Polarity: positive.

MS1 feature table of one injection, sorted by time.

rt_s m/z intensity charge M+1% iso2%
1077 115.970 3.9e1 - - -
1077 126.961 2.4e1 - - -
1077 187.961 1.7e1 - - -
1077 109.019 1.6e1 - - -
1077 223.991 2.9e1 - - -
1077 109.022 2.4e1 - - -
1077 523.721 1.5e1 - - -
1077 136.463 1.4e1 - - -
1077 435.717 1.0e1 - - -
1078 185.922 1.1e1 - - -
1078 110.520 3.8e1 - - -
1078 300.896 3.2e1 - - -
1078 451.805 1.5e1 - - -
1078 138.965 1.4e1 - - -
1078 204.967 1.2e1 - - -
1078 105.957 9.1e0 - - -
1079 244.874 2.8e1 - - -
1079 148.467 1.7e1 - - -
1079 165.984 1.7e1 - - -
1079 146.978 2.3e1 - - -
1079 206.434 1.4e1 - - -
1080 334.785 1.6e1 - - -
1080 163.987 1.1e1 - - -
1080 359.813 8.6e0 - - -
1080 264.879 1.7e1 - - -
1080 129.956 1.7e1 - - -
1080 245.863 1.0e1 - - -
1081 260.876 3.7e1 - - -
1081 288.898 2.5e1 - - -
1081 355.292 8.1e0 - - -
1081 117.940 2.4e1 - - -
1081 176.974 1.7e1 - - -
1081 127.456 1.6e1 - - -
1082 172.954 1.2e1 - - -
1082 101.971 6.1e0 - - -
1082 100.012 1.2e1 - - -
1082 513.828 9.1e0 - - -
1082 195.910 5.1e0 - - -
1083 112.019 2.8e1 - - -
1083 597.650 2.4e1 - - -
1083 305.903 1.9e1 - - -
1083 180.993 1.8e1 - - -
1083 316.792 8.1e0 - - -
1083 332.881 7.1e0 - - -
1083 480.721 3.2e1 - - -
1083 406.792 1.4e1 - - -
1083 127.962 1.2e1 - - -
1083 125.471 9.1e0 - - -
1084 112.959 4.0e1 - - -
1084 244.865 3.0e1 - - -
1084 112.016 2.7e1 - - -
1084 111.517 1.0e1 - - -
1085 156.973 3.7e1 - - -
1085 285.900 2.5e1 - - -
1085 274.337 9.1e0 - - -
1085 256.897 2.4e1 - - -
1086 286.899 1.4e1 - - -
1086 295.886 1.1e1 - - -
1087 368.823 4.1e0 - - -
1087 238.370 1.2e1 - - -
1088 100.508 2.2e1 - - -
1088 421.780 7.1e0 - - -
1088 318.797 3.4e1 - - -
1088 247.864 2.0e1 - - -
1088 102.016 5.1e0 - - -
1089 101.966 6.1e0 - - -
1089 201.013 5.1e0 - - -
1089 554.698 5.1e0 - - -
1089 525.714 1.3e1 - - -
1090 305.898 2.2e1 - - -
1090 109.022 5.1e0 - - -
1091 103.959 1.0e1 - - -
1091 131.935 9.1e0 - - -
1091 241.888 2.7e1 - - -
1091 153.947 9.1e0 - - -
1092 156.969 2.5e1 - - -
1092 183.980 1.4e1 - - -
1092 165.443 8.7e0 - - -
1092 304.893 2.7e1 - - -
1092 509.730 1.9e1 - - -
1092 124.961 4.3e0 - - -
1092 115.200 3.0e0 - - -
1093 256.887 2.3e1 - - -
1093 569.667 3.0e0 - - -
1094 297.885 5.6e0 - - -
1094 263.864 3.9e1 - - -
1095 100.505 1.5e1 - - -
1095 138.985 7.1e0 - - -
1095 140.956 1.7e1 - - -
1095 131.974 1.1e1 - - -
1095 176.982 6.1e0 - - -
1096 410.766 1.0e1 - - -
1096 163.943 1.4e1 - - -
1096 121.966 4.2e0 - - -
1096 482.730 4.1e0 - - -
1096 105.973 3.0e0 - - -
1097 125.972 7.1e0 - - -
1097 101.966 6.1e0 - - -
1097 225.890 4.1e0 - - -
1097 135.950 1.5e1 - - -
1097 242.887 6.1e0 - - -
1097 144.948 5.1e0 - - -
1097 101.508 3.0e0 - - -
1098 187.958 1.4e1 - - -
1098 236.943 9.1e0 - - -
1098 338.847 8.1e0 - - -
1098 172.980 6.1e0 - - -
1098 107.969 4.4e0 - - -
1098 127.453 3.0e0 - - -
1098 155.076 2.0e0 - - -
1098 204.970 2.0e0 - - -
1099 115.968 2.3e1 - - -
1099 184.983 1.6e1 - - -
1099 103.952 3.0e0 - - -
1099 299.919 3.0e0 - - -
1099 146.940 9.3e0 - - -
1099 127.973 3.0e0 - - -
1100 257.863 2.5e0 - - -
1101 145.929 3.4e1 - - -
1101 160.968 5.8e0 - - -
1101 179.066 2.0e0 - - -
1101 140.950 1.4e1 - - -
1101 100.933 1.2e1 - - -
1101 275.888 1.2e1 - - -
1101 116.942 6.1e0 - - -
1101 141.897 5.1e0 - - -
1101 141.775 4.1e0 - - -
1101 143.399 2.1e0 - - -
1102 101.966 9.3e0 - - -
1103 100.014 4.1e0 - - -
1103 139.023 3.0e0 - - -
1103 334.783 2.0e0 - - -
1103 483.806 2.0e0 - - -
1103 156.968 1.8e1 - - -
1104 413.771 4.1e0 - - -
1104 471.796 3.0e0 - - -
1104 414.744 8.1e0 - - -
1104 125.962 7.9e0 - - -
1104 200.988 6.1e0 - - -
1104 139.023 3.0e0 - - -
1104 255.844 3.0e0 - - -
1105 114.972 2.9e1 - - -
1105 538.693 4.1e0 - - -
1105 512.826 8.7e0 - - -
1105 124.951 3.9e0 - - -
1105 106.991 3.0e0 - - -
1106 230.858 2.0e0 - - -
1106 263.865 2.8e1 - - -
1106 241.887 2.4e1 - - -
1106 140.963 1.4e1 - - -
1107 110.958 3.0e0 - - -
1108 115.970 1.9e1 - - -
1108 259.884 1.5e1 - - -
1108 137.965 9.5e0 - - -
1108 234.865 4.1e0 - - -
1109 111.018 8.1e0 - - -
1110 103.958 4.1e0 - - -
1111 146.940 1.4e1 - - -
1111 156.964 1.3e1 - - -
1111 451.826 3.0e0 - - -
1111 462.739 2.0e0 - - -
1112 305.914 5.6e0 - - -
1112 138.985 3.0e0 - - -
1112 257.906 2.0e0 - - -
1113 137.967 8.1e0 - - -
1113 195.913 7.1e0 - - -
1113 142.602 3.0e0 - - -
1114 112.964 1.1e1 - - -
1114 415.776 6.1e0 - - -
1114 107.949 1.2e1 - - -
1115 208.941 7.1e0 - - -
1115 155.004 6.6e0 - - -
1115 147.948 4.1e0 - - -
1115 103.956 4.1e0 - - -
1115 423.795 2.0e0 - - -
1116 100.515 4.1e0 - - -
1116 106.996 4.1e0 - - -
1116 217.868 4.1e0 - - -
1116 149.035 3.0e0 - - -
1116 179.062 2.0e0 - - -
1117 303.907 1.3e1 - - -
1117 112.957 1.3e1 - - -
1117 149.953 9.1e0 - - -
1117 161.972 6.1e0 - - -
1117 111.964 1.1e1 - - -
1117 129.047 2.0e0 - - -
1118 116.949 6.1e0 - - -
1118 102.014 7.1e0 - - -
1118 137.964 5.1e0 - - -
1119 141.001 9.1e0 - - -
1119 258.885 3.6e1 - - -
1119 263.868 2.5e1 - - -
1119 114.078 3.0e0 - - -
1119 361.774 3.0e0 - - -
1120 303.878 9.6e0 - - -
1121 160.958 5.1e0 - - -
1121 158.003 1.1e1 - - -
1122 513.811 5.2e0 - - -
1122 143.792 2.0e0 - - -
1122 139.963 3.4e1 - - -
